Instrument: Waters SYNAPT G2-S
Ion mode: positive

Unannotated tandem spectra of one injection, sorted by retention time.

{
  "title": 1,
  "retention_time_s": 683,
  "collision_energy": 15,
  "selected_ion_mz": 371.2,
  "mz_array": [339.2,255.1,239.1,237.1,221.1,219.1,197.1,195.0,179.0,137.0,121.0,119.1,119.0,75.0],
  "intensity_array": [778,1579,711,2209,1089,1175,2491,6430,9999,1623,1507,723,3684,651]
}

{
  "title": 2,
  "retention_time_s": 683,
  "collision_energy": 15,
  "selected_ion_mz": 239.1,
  "mz_array": [234.9,198.0,197.0,197.0,195.0,193.0,181.1,181.1,179.0,165.1,164.2,152.1,135.0,127.7],
  "intensity_array": [4133,3764,4089,9999,5761,5532,4423,3608,9662,5414,3376,3318,8769,3259]
}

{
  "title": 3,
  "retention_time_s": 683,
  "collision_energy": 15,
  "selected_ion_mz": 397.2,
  "mz_array": [397.2,283.3,255.1,237.1,221.1,219.1,213.1,197.1,195.0,180.0,179.0,137.0,121.0,119.0],
  "intensity_array": [7690,2135,1658,2015,1065,1615,864,1727,4956,1665,9999,1352,1438,3186]
}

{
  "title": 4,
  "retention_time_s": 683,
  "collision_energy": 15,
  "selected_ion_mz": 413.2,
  "mz_array": [398.2,367.2,348.3,343.3,317.5,295.3,293.1,277.0,255.1,181.1,175.0,160.1,133.1,103.0],
  "intensity_array": [2661,2934,2695,2627,2900,3100,3061,9999,2693,3105,3310,3515,2491,3584]
}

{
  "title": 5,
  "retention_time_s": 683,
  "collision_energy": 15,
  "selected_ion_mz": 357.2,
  "mz_array": [325.2,255.1,221.1,219.1,219.1,197.0,196.0,195.0,180.1,180.0,179.0,170.9,121.0,119.0],
  "intensity_array": [1377,2439,976,872,1560,1146,1665,8959,1339,1650,9999,780,1117,2066]
}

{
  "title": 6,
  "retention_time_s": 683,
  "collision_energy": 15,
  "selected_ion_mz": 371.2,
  "mz_array": [339.2,283.3,255.1,239.1,237.1,221.1,219.1,197.1,195.0,179.0,137.0,121.0,119.1,119.0],
  "intensity_array": [1000,2597,1465,807,2420,1171,1227,2406,6005,9999,1398,1766,785,3134]
}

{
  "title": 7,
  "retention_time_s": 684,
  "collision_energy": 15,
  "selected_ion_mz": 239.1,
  "mz_array": [221.1,215.1,197.1,197.0,196.0,195.0,193.0,184.0,180.1,155.1,123.0,120.1,119.0,107.0],
  "intensity_array": [3154,1971,2732,9999,2029,3086,3974,2365,4943,2275,2214,1911,2032,4460]
}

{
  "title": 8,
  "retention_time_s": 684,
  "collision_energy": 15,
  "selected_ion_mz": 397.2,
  "mz_array": [397.2,339.2,283.3,256.1,255.1,221.1,219.1,197.1,195.0,180.0,179.0,121.0,119.0,75.0],
  "intensity_array": [8578,1402,1330,862,1396,764,1252,2386,5771,940,9999,1625,2693,881]
}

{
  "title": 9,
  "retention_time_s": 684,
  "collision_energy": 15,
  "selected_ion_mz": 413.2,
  "mz_array": [395.3,390.9,378.4,378.3,371.2,351.7,293.1,233.2,223.1,195.0,180.1,180.0,179.0,99.1],
  "intensity_array": [5331,6479,3144,4460,3193,6010,8388,3332,3567,4318,3696,4077,9999,3615]
}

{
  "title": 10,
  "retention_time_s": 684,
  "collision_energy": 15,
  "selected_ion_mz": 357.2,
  "mz_array": [286.3,255.1,237.1,197.1,196.1,195.0,180.1,179.6,179.0,170.0,136.1,121.0,119.1,119.0],
  "intensity_array": [1283,987,1891,1518,1881,6376,2218,934,9999,1205,870,2054,1385,3623]
}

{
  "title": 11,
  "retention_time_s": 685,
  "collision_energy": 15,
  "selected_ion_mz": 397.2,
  "mz_array": [397.2,283.3,239.1,237.1,221.1,197.1,196.0,195.0,180.0,179.0,137.0,119.1,119.0,91.1],
  "intensity_array": [6098,1161,998,1528,1361,2167,1305,5600,1036,9999,1551,1038,3464,994]
}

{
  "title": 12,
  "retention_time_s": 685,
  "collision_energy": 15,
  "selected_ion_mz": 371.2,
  "mz_array": [339.2,284.3,283.3,255.1,237.1,221.1,219.1,197.1,195.0,179.0,137.0,121.0,119.0,75.0],
  "intensity_array": [762,558,3435,1278,1886,1061,782,1897,5771,9999,837,1345,2719,759]
}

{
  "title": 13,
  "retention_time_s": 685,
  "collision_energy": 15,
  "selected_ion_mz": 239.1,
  "mz_array": [212.2,197.0,193.1,193.0,180.1,180.1,179.1,169.1,153.0,140.0,135.0,125.0,121.0,119.0],
  "intensity_array": [3872,6552,7392,8593,3803,7182,4436,9999,6816,4365,6269,5209,3803,6337]
}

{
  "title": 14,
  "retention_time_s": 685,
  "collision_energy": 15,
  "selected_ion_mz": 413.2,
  "mz_array": [394.4,374.3,327.0,255.1,252.1,237.1,227.1,208.1,180.0,179.0,175.0,147.1,121.0,115.0],
  "intensity_array": [3977,4096,3413,8193,4458,3574,2932,3896,5419,7026,9999,4699,2690,4619]
}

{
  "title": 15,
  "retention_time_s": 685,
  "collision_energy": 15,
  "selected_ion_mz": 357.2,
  "mz_array": [242.2,237.1,221.1,219.1,197.1,196.0,195.0,180.1,179.0,137.0,121.0,119.0,91.1,75.0],
  "intensity_array": [635,1971,867,1903,1922,635,4538,2890,9999,1284,1003,4487,683,751]
}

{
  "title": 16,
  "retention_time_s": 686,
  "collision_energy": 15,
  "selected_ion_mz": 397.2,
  "mz_array": [397.2,283.3,255.1,237.1,219.1,197.1,196.0,195.0,180.1,179.0,137.0,121.0,119.1,119.0],
  "intensity_array": [8070,1213,1157,2451,855,2578,920,5268,1015,9999,948,839,1404,3747]
}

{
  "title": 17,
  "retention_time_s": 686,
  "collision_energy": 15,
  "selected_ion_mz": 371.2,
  "mz_array": [339.2,283.3,255.1,237.1,221.1,219.1,213.1,197.1,195.0,179.0,137.0,121.0,119.1,119.0],
  "intensity_array": [840,3703,1990,2417,1306,1374,829,2680,8036,9999,1460,2015,1116,4541]
}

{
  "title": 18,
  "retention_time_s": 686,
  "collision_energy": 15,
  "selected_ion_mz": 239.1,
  "mz_array": [209.1,197.0,197.0,196.1,195.0,193.0,185.0,184.0,180.0,152.2,139.1,119.0,113.0,93.1],
  "intensity_array": [3457,6127,1948,2315,2719,9999,2646,3161,2427,1875,1948,2756,2315,2427]
}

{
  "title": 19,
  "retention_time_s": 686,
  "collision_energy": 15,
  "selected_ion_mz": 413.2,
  "mz_array": [413.4,413.3,413.2,396.1,395.3,394.4,294.1,293.1,195.0,191.0,179.0,171.0,168.5,155.1],
  "intensity_array": [3842,3476,4572,2895,2378,2225,2317,2956,4084,2317,9999,2225,2773,2256]
}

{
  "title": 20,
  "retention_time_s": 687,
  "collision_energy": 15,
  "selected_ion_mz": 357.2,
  "mz_array": [317.1,285.0,255.1,233.9,197.1,196.1,195.0,180.0,179.0,131.7,121.0,119.0,87.9,79.9],
  "intensity_array": [773,720,1813,810,1160,1422,3210,1775,9999,885,1014,2047,1045,1333]
}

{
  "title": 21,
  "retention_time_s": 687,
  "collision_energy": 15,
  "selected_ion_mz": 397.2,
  "mz_array": [397.2,283.3,255.1,237.1,221.1,197.1,196.0,195.0,181.0,180.0,179.0,137.0,121.0,119.0],
  "intensity_array": [4514,1290,2279,1260,1071,1798,1014,7172,914,1090,9999,1361,925,3503]
}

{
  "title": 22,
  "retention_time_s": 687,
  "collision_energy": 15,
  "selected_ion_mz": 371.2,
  "mz_array": [339.2,283.3,255.1,239.1,237.1,221.1,219.1,197.1,195.0,179.0,137.0,121.0,119.1,119.0],
  "intensity_array": [721,1540,1373,666,2339,954,1208,2323,6088,9999,994,1678,958,3198]
}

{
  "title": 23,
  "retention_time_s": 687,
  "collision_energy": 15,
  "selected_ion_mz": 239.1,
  "mz_array": [239.2,235.1,222.1,215.1,199.2,197.0,197.0,193.0,183.0,182.9,145.1,119.0,117.0,75.0],
  "intensity_array": [3127,2693,4751,2732,2654,9999,7143,3127,3960,5981,3681,2668,4633,4084]
}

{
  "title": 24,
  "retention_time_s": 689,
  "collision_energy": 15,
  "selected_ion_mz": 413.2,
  "mz_array": [413.2,394.4,354.2,297.3,255.1,246.2,211.1,193.1,183.1,180.5,179.0,133.1,119.0,85.0],
  "intensity_array": [5615,2859,2169,9999,2756,3479,2239,2066,3410,4304,2110,2135,5751,2617]
}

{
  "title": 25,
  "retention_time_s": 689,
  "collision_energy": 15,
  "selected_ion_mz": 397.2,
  "mz_array": [397.2,283.3,255.1,237.1,221.1,219.1,197.1,196.0,195.0,180.0,179.0,137.0,121.0,119.0],
  "intensity_array": [7421,879,1152,1599,1312,927,3003,985,4697,1338,9999,1236,1289,3171]
}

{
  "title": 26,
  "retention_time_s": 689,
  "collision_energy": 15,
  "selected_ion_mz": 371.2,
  "mz_array": [283.3,255.1,239.1,237.1,221.1,219.1,197.1,195.0,179.0,137.0,121.0,119.1,119.0,75.0],
  "intensity_array": [736,1860,865,2846,1345,1005,3313,5952,9999,1708,2001,1151,2949,1125]
}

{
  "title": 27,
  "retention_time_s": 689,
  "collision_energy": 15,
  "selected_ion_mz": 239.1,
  "mz_array": [201.2,201.1,200.2,199.2,197.0,195.0,183.1,165.1,137.0,135.0,121.1,120.0,119.0,96.3],
  "intensity_array": [7211,4213,4929,4714,3940,4072,9999,6572,5141,6357,7070,4213,4855,3713]
}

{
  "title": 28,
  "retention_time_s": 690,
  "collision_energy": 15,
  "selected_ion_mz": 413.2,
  "mz_array": [413.2,394.4,331.1,311.1,297.3,290.3,256.1,229.1,195.0,180.0,179.0,176.0,107.0,91.1],
  "intensity_array": [1638,1431,1770,1526,9999,1694,1526,1468,1990,1752,9135,1582,1450,1526]
}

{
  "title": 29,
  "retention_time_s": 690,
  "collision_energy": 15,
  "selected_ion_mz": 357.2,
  "mz_array": [256.1,255.1,233.0,219.1,195.0,193.1,181.0,180.1,179.0,137.0,121.0,119.1,119.0,104.9],
  "intensity_array": [985,1540,1096,2414,5947,1046,1069,3632,9999,1599,2110,1103,3337,1022]
}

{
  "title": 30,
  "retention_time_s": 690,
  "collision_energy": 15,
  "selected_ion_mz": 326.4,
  "mz_array": [326.4,251.1,233.1,229.1,228.1,215.0,187.2,186.2,168.1,153.1,153.1,152.1,151.1,83.1],
  "intensity_array": [9999,1068,488,331,699,2023,342,1084,1099,899,489,2490,812,230]
}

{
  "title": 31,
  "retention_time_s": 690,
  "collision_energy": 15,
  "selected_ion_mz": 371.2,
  "mz_array": [339.2,255.1,237.1,221.1,219.1,197.1,195.0,193.1,179.0,137.0,121.0,119.1,119.0,75.0],
  "intensity_array": [817,1863,2387,1302,1330,2888,5717,503,9999,1507,1294,1323,2905,768]
}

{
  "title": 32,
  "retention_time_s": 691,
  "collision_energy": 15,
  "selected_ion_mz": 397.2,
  "mz_array": [397.2,255.1,238.1,237.1,221.1,219.1,197.1,195.0,180.0,179.0,137.0,121.0,119.0,75.0],
  "intensity_array": [7538,2617,1301,3938,961,915,5268,7968,2624,9999,1561,1859,4277,1252]
}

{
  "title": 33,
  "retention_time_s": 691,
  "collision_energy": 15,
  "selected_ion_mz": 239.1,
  "mz_array": [200.2,197.0,196.0,195.0,193.0,180.1,179.0,158.1,149.9,135.0,103.1,95.0,91.1,67.1],
  "intensity_array": [6884,7538,6103,9345,9301,7377,6967,8359,7948,9999,5820,5903,6884,8852]
}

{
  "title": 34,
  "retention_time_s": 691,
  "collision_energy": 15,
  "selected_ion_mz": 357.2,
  "mz_array": [297.3,255.1,237.1,197.1,195.0,180.1,179.0,137.0,135.1,133.0,121.0,119.0,105.0,75.0],
  "intensity_array": [1028,1694,1061,2405,5014,2802,9999,904,1191,919,1150,2005,1144,1492]
}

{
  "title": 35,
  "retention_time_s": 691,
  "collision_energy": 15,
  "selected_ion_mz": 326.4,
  "mz_array": [326.4,251.1,233.1,229.1,228.1,215.0,187.0,186.2,175.0,169.1,168.1,153.1,152.1,151.1],
  "intensity_array": [9999,2575,2081,782,1698,5229,663,1406,799,675,2820,3347,5663,1180]
}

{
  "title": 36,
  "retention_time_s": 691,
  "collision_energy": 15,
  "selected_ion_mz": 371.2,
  "mz_array": [339.2,255.1,237.1,221.1,219.1,213.1,197.1,195.0,179.0,137.0,121.0,119.1,119.0,75.0],
  "intensity_array": [817,1359,2203,1205,1216,803,2780,6381,9999,1883,1523,865,3029,665]
}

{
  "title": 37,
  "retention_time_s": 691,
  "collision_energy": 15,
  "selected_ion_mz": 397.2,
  "mz_array": [397.2,255.1,239.1,237.1,221.1,219.1,197.1,195.0,180.1,179.0,137.0,121.0,119.1,119.0],
  "intensity_array": [4323,1511,1098,2445,1304,1391,2480,5405,972,9999,1082,1782,1062,3376]
}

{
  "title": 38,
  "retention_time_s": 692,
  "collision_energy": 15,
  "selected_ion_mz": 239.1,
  "mz_array": [212.0,200.2,197.0,195.0,193.0,181.1,180.1,179.0,142.1,135.0,117.1,107.0,91.1,75.0],
  "intensity_array": [3427,9032,9999,3283,3318,3049,3708,3615,5024,3098,4272,3520,4929,5820]
}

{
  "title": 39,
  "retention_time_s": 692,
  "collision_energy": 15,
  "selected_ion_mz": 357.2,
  "mz_array": [256.1,255.1,237.1,219.1,197.1,196.0,195.0,180.0,179.0,137.0,121.0,121.0,119.1,119.0],
  "intensity_array": [969,2176,1523,954,1033,1561,5620,2488,9999,1431,2033,1459,1350,3044]
}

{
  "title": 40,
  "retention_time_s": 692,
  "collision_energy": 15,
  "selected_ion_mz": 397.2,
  "mz_array": [397.2,339.2,255.1,237.1,219.1,197.1,195.0,180.0,179.0,137.0,121.0,120.0,119.1,119.0],
  "intensity_array": [5898,762,1667,2093,688,2544,3830,1337,9999,1066,2027,664,651,4294]
}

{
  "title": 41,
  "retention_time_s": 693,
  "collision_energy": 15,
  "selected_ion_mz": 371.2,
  "mz_array": [255.1,239.1,237.1,221.1,219.1,213.1,197.1,195.0,179.0,137.0,121.0,119.1,119.0,75.0],
  "intensity_array": [1044,828,1498,1249,1289,554,2254,5419,9999,1391,1387,791,3142,617]
}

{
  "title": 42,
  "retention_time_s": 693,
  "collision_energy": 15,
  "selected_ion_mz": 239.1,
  "mz_array": [213.1,200.2,198.0,197.1,197.0,193.0,181.2,157.1,153.0,124.0,119.0,119.0,118.1,103.1],
  "intensity_array": [7001,4333,3210,8935,5029,9999,6498,5278,8778,2722,4790,3576,2612,4772]
}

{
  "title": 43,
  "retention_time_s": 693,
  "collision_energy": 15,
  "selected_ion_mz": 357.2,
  "mz_array": [315.1,255.1,255.1,219.1,197.1,195.0,193.1,181.0,180.0,179.0,137.0,121.0,120.0,119.0],
  "intensity_array": [745,1186,691,635,1147,4768,900,1023,2500,9999,1482,1315,812,3640]
}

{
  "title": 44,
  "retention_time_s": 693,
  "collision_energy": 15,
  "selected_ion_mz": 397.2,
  "mz_array": [397.2,255.1,237.1,221.1,219.1,197.1,196.0,195.0,180.0,179.0,137.0,121.0,119.1,119.0],
  "intensity_array": [6552,1306,3308,1544,1031,3623,1131,6337,1892,9999,1462,1289,1102,4502]
}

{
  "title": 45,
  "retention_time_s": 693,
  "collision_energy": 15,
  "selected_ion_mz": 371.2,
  "mz_array": [339.2,255.1,237.1,221.1,219.1,213.1,197.1,195.0,179.0,137.0,121.0,119.1,119.0,75.0],
  "intensity_array": [660,1204,2170,788,1055,713,2451,5014,9999,1073,1637,601,3034,651]
}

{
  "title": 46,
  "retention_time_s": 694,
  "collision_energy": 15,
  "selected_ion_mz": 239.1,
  "mz_array": [223.0,205.1,197.0,197.0,179.1,178.0,155.9,155.0,153.0,142.0,139.0,137.1,137.0,116.1],
  "intensity_array": [3774,3535,7568,9999,7367,4253,3774,3835,5151,3654,4973,4433,4672,3654]
}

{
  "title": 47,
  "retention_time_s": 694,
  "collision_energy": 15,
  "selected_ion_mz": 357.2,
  "mz_array": [256.1,255.1,220.8,219.1,197.1,196.0,195.0,195.0,181.0,180.0,179.0,121.0,119.0,80.2],
  "intensity_array": [1076,1553,1092,1535,1014,1496,2370,6581,2070,1730,9999,1098,3733,1025]
}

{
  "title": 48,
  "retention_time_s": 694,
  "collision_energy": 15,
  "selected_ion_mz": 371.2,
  "mz_array": [339.2,255.1,237.1,221.1,219.1,213.1,197.1,195.0,179.0,137.0,121.0,119.1,119.0,75.0],
  "intensity_array": [537,1290,2118,1471,1277,674,1930,6103,9999,1135,1367,780,2499,555]
}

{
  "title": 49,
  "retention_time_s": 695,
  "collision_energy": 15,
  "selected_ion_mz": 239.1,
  "mz_array": [239.2,213.1,200.2,198.0,197.0,195.0,193.0,180.0,179.1,165.1,136.0,127.1,119.0,62.2],
  "intensity_array": [3967,2893,5864,2519,4917,5000,6860,2396,4875,4194,2851,2685,9999,5414]
}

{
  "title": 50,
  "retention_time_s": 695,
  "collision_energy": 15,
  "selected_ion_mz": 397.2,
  "mz_array": [397.2,255.1,237.1,221.1,219.1,197.1,195.0,180.0,179.0,137.0,121.0,121.0,119.1,119.0],
  "intensity_array": [6816,2004,1313,1105,1256,2661,4541,1295,9999,1603,715,942,1232,3903]
}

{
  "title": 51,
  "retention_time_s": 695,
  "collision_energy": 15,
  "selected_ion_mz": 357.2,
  "mz_array": [297.3,255.1,255.1,237.1,219.1,197.1,195.0,181.0,180.0,179.0,137.0,122.0,121.0,119.0],
  "intensity_array": [749,566,900,1600,1228,947,5961,939,1839,9999,1542,544,1330,3032]
}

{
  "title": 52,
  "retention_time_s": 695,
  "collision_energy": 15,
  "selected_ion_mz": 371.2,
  "mz_array": [339.2,255.1,239.1,237.1,221.1,219.1,197.1,195.0,179.0,137.0,121.0,119.1,119.0,75.0],
  "intensity_array": [553,1504,587,2053,1025,1213,2285,5424,9999,1417,1922,785,3071,514]
}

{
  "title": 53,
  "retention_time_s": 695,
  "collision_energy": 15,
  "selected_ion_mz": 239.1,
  "mz_array": [239.2,199.2,197.0,196.1,196.1,196.0,193.0,185.1,181.1,179.0,175.0,174.9,135.0,131.1],
  "intensity_array": [2199,3330,3508,1932,1936,2284,2973,2407,2824,9999,3625,2705,2318,2438]
}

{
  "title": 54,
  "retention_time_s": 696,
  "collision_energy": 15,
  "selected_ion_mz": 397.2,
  "mz_array": [397.2,296.3,255.1,237.1,221.1,197.1,196.0,195.0,180.0,179.0,137.0,121.0,119.1,119.0],
  "intensity_array": [5414,2715,931,2668,1142,2768,1042,5561,1226,9999,1329,1240,1023,3435]
}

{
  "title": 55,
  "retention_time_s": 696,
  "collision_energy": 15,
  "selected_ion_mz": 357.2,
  "mz_array": [255.1,237.1,197.1,195.0,181.0,180.0,179.0,153.0,137.0,119.0,112.9,109.8,96.6,75.0],
  "intensity_array": [1282,1551,1761,5746,1614,1805,9999,735,1188,4194,834,992,796,970]
}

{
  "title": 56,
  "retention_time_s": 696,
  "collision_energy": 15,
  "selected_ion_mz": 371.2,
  "mz_array": [339.2,255.1,237.1,221.1,219.1,213.1,197.1,195.0,179.0,137.0,121.0,119.1,119.0,75.0],
  "intensity_array": [679,1241,1969,1293,915,684,1965,5776,9999,1041,1938,631,2998,775]
}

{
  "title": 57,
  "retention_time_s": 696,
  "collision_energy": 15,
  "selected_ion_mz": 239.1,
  "mz_array": [208.0,198.0,197.0,197.0,195.0,193.0,179.0,179.0,142.1,121.0,108.1,91.0,75.0,55.9],
  "intensity_array": [1539,1695,9999,1588,3000,5219,2607,4199,2087,1960,1826,2035,1695,2895]
}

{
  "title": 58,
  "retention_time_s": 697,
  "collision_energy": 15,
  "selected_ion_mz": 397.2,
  "mz_array": [397.2,297.3,296.3,255.1,237.1,219.1,197.1,195.0,180.0,179.0,137.0,121.0,119.1,119.0],
  "intensity_array": [6459,1667,9770,1721,1507,1294,3083,6669,1550,9999,2281,1360,1095,2707]
}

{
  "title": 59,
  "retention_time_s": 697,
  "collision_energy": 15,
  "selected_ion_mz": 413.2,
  "mz_array": [413.2,394.4,375.1,297.3,297.0,283.3,283.3,211.1,179.0,175.0,137.0,135.0,119.0,83.1],
  "intensity_array": [6303,3547,2035,6030,2258,3830,1940,1787,9999,3747,2705,3623,3921,2357]
}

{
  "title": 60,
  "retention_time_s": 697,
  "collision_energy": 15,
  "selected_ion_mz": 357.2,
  "mz_array": [325.2,219.1,198.1,197.1,196.0,195.1,195.0,180.0,179.0,137.0,121.0,119.1,119.0,75.0],
  "intensity_array": [944,1728,1036,1311,1443,1428,5937,2254,9999,1754,1543,1529,3440,1662]
}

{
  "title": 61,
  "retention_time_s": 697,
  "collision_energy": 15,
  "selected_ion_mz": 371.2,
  "mz_array": [357.2,339.2,255.1,239.1,237.1,221.1,219.1,197.1,195.0,179.0,137.0,121.0,119.1,119.0],
  "intensity_array": [499,614,1466,655,2438,1394,1032,2280,5375,9999,1308,1299,746,2929]
}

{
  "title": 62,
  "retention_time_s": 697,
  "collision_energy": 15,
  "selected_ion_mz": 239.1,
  "mz_array": [211.0,198.0,197.0,196.0,195.0,193.0,184.0,181.0,179.0,176.1,176.0,166.1,137.1,91.1],
  "intensity_array": [4201,4516,9999,6567,6616,8349,4936,4831,8559,5146,4306,4045,4360,4675]
}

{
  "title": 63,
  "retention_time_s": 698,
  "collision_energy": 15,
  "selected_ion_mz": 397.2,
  "mz_array": [397.2,297.3,296.3,255.1,237.1,219.1,197.1,195.0,180.0,179.0,137.0,121.0,119.1,119.0],
  "intensity_array": [4919,1870,8798,1765,2915,1205,2485,4787,1683,9999,1947,2092,1146,3635]
}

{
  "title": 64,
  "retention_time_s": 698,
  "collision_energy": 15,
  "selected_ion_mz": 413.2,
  "mz_array": [413.2,394.4,297.3,283.3,275.0,248.0,206.1,180.0,180.0,179.0,175.0,135.1,135.0,105.0],
  "intensity_array": [5766,7026,9999,8119,3330,3369,6171,3398,4072,3869,6284,6537,4262,3571]
}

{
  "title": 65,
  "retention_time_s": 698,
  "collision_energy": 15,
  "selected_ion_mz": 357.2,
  "mz_array": [255.1,197.1,196.0,196.0,195.0,194.6,193.1,180.0,179.0,137.0,121.0,120.3,119.0,75.0],
  "intensity_array": [1719,1974,2124,969,4682,853,1010,1662,9999,915,2827,1487,3938,1198]
}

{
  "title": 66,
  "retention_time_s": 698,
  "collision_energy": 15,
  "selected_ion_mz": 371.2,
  "mz_array": [339.2,255.1,239.1,237.1,221.1,219.1,197.1,195.0,179.0,137.0,121.0,119.1,119.0,75.0],
  "intensity_array": [675,1390,588,2983,1479,1004,2385,5688,9999,1337,1715,1134,3999,598]
}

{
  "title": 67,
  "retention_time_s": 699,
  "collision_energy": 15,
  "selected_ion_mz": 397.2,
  "mz_array": [397.2,297.3,296.3,255.1,237.1,219.1,197.1,195.0,180.0,179.0,137.0,121.0,119.1,119.0],
  "intensity_array": [5488,2110,8383,1409,2285,1011,3078,6752,1814,9999,1231,2885,991,4023]
}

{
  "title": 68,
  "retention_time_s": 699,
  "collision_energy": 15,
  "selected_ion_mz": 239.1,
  "mz_array": [223.1,205.2,197.1,197.0,195.0,179.0,167.0,147.0,124.1,119.0,119.0,105.1,94.1,91.1],
  "intensity_array": [3215,3010,3625,9999,4206,5571,3693,2496,2496,2837,2768,2529,2597,2802]
}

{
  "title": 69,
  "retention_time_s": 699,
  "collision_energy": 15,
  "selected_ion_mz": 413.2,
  "mz_array": [413.2,373.2,350.4,297.3,296.2,293.0,251.1,249.1,209.1,181.0,179.1,155.0,119.0,104.3],
  "intensity_array": [4975,4025,5864,5405,5058,4087,7450,4597,5170,6039,5512,4253,4079,9999]
}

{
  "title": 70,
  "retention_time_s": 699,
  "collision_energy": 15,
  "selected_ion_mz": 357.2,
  "mz_array": [255.1,237.1,219.1,197.1,196.0,195.0,193.1,181.0,180.1,180.0,179.0,137.0,119.0,75.0],
  "intensity_array": [1023,754,1521,1099,755,3257,749,1012,550,2539,9999,1209,2007,1096]
}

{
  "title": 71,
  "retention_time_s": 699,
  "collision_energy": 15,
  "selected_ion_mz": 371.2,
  "mz_array": [255.1,239.1,237.1,221.1,219.1,213.1,197.1,195.0,179.0,137.0,121.0,119.1,119.0,75.0],
  "intensity_array": [1110,555,2431,1324,1133,738,3003,6157,9999,1285,1548,788,4094,587]
}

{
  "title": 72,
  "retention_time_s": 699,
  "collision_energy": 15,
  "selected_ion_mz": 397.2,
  "mz_array": [397.2,296.3,255.1,237.1,219.1,197.1,196.0,195.0,180.0,179.0,137.0,121.0,119.0,75.0],
  "intensity_array": [5751,4421,1463,2127,1681,2007,1348,6591,1832,9999,2086,2296,3999,1246]
}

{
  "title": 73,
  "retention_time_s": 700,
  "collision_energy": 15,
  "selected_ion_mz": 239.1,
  "mz_array": [231.5,225.0,224.6,198.1,197.1,196.1,196.0,195.0,193.0,172.4,171.1,156.0,137.0,129.1],
  "intensity_array": [3930,4279,3318,2707,4375,3493,2839,3842,9999,3232,2820,3581,2925,2839]
}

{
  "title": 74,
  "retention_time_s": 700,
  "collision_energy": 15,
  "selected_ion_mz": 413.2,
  "mz_array": [394.4,327.0,316.3,309.3,297.3,293.1,283.3,252.0,251.1,248.0,181.0,180.1,179.0,115.0],
  "intensity_array": [1987,1677,2044,2101,5639,2632,2527,3178,2158,1732,3945,3718,9999,1732]
}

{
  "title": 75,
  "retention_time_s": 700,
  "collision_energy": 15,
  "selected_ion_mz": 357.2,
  "mz_array": [349.0,255.1,219.1,197.1,196.0,195.0,180.0,179.0,121.0,119.1,119.0,105.0,92.1,75.0],
  "intensity_array": [798,1470,904,3567,853,7114,1858,9999,1566,1025,4045,783,803,1577]
}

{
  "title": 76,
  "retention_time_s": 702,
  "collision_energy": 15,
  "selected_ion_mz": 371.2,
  "mz_array": [339.2,255.1,239.1,237.1,221.1,219.1,213.1,197.1,195.0,179.0,137.0,121.0,119.1,119.0],
  "intensity_array": [1125,1335,868,2983,1666,1252,914,2411,6259,9999,1916,1877,1112,3254]
}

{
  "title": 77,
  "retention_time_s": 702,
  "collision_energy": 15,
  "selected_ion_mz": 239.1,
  "mz_array": [197.1,197.0,196.0,195.0,193.0,181.1,179.0,171.1,169.1,165.0,151.0,129.1,119.0,65.0],
  "intensity_array": [7919,4751,9999,5683,6054,4533,5683,6894,6450,4150,4277,4980,4343,5297]
}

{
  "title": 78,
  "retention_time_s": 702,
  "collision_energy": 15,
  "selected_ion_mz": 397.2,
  "mz_array": [397.2,296.3,255.1,237.1,219.1,197.1,196.0,195.0,181.0,179.0,137.0,121.0,119.1,119.0],
  "intensity_array": [9379,1629,1660,3776,1356,2988,1533,5991,1202,9999,1576,1484,1225,3344]
}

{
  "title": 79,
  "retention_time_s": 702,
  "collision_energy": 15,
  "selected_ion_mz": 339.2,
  "mz_array": [312.3,302.9,298.3,277.2,255.1,217.1,198.1,197.0,195.1,179.0,178.1,141.1,131.0,95.1],
  "intensity_array": [3523,3471,4094,3938,9999,3679,5956,3213,3471,8236,3471,3264,3989,4145]
}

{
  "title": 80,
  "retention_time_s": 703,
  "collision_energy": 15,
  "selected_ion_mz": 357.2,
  "mz_array": [255.1,237.1,221.1,214.1,197.1,197.0,195.1,195.0,180.1,180.0,179.0,137.0,121.0,119.0],
  "intensity_array": [745,982,742,571,616,716,869,4973,1516,906,9999,866,2109,4150]
}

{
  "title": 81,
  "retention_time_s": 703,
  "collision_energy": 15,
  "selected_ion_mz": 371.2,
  "mz_array": [255.1,239.1,237.1,221.1,219.1,213.1,197.1,195.0,179.0,137.0,121.0,119.1,119.0,75.0],
  "intensity_array": [1680,867,1935,1125,841,1056,2751,4704,9999,1561,1423,793,3137,914]
}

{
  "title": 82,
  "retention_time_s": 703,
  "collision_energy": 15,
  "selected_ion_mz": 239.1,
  "mz_array": [226.1,198.0,197.0,193.0,193.0,184.1,179.0,151.1,144.2,137.0,135.1,133.1,119.0,95.1],
  "intensity_array": [4536,3506,5859,3906,3437,4021,8041,4484,6801,4172,5000,9999,5610,6650]
}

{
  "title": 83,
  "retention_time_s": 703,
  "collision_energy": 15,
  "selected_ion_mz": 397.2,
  "mz_array": [397.2,255.1,237.1,221.1,219.1,197.1,196.0,195.0,180.0,179.0,137.0,121.0,119.1,119.0],
  "intensity_array": [3950,1149,2766,1197,1189,2946,1046,5483,1992,9999,1200,1451,1047,3974]
}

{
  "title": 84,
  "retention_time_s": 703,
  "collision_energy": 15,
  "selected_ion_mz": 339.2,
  "mz_array": [299.2,296.1,257.1,256.1,255.1,253.2,223.1,196.1,180.1,179.0,157.0,148.1,118.1,113.1],
  "intensity_array": [5283,5659,5756,8988,9906,9999,5659,7074,6132,8549,8398,5942,5375,7265]
}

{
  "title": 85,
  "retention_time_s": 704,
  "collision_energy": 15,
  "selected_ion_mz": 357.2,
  "mz_array": [268.3,255.1,237.1,221.1,219.1,197.1,195.0,181.0,180.0,179.0,137.0,119.1,119.0,75.0],
  "intensity_array": [673,1836,1415,773,593,733,2676,781,1572,9999,900,578,2990,619]
}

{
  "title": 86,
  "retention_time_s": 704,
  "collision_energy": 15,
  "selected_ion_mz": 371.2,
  "mz_array": [255.1,239.1,237.1,221.1,219.1,213.1,197.1,195.0,179.0,137.0,121.0,119.1,119.0,75.0],
  "intensity_array": [1344,643,1637,1272,857,680,3066,5663,9999,989,1739,590,3208,735]
}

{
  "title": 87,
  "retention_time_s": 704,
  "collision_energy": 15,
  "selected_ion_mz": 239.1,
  "mz_array": [197.0,195.0,179.1,179.0,160.1,157.2,137.1,137.0,137.0,135.0,109.1,91.1,75.0,60.9],
  "intensity_array": [9999,4585,4170,8900,4438,5073,8974,3999,3755,4877,3610,4345,3852,4243]
}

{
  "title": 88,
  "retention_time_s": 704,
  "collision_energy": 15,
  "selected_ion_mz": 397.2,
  "mz_array": [397.2,255.1,221.1,219.1,197.1,196.0,195.0,181.0,180.1,179.0,137.0,121.0,119.0,91.1],
  "intensity_array": [4389,1355,1085,1684,4060,959,4831,1106,2307,9999,2127,2297,4570,913]
}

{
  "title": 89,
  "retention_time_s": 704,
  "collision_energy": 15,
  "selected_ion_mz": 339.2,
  "mz_array": [339.3,256.1,255.1,222.1,210.2,197.1,195.1,180.0,179.0,175.0,157.1,137.1,112.0,84.1],
  "intensity_array": [3557,6625,5829,3598,3496,3986,5766,6259,5400,3620,4477,4172,4477,9999]
}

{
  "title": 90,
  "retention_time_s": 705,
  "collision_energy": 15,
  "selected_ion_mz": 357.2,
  "mz_array": [357.3,255.1,237.1,221.1,197.1,197.1,196.0,195.0,180.1,179.0,153.1,137.0,121.0,119.0],
  "intensity_array": [879,1239,1478,1049,1366,948,1144,6674,2910,9999,796,1473,1526,5253]
}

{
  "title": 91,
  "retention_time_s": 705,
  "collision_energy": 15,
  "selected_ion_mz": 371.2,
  "mz_array": [339.2,255.1,239.1,237.1,221.1,219.1,197.1,195.0,179.0,137.0,121.0,119.1,119.0,75.0],
  "intensity_array": [795,1599,670,1922,1001,975,2658,6259,9999,1254,1494,1213,3527,786]
}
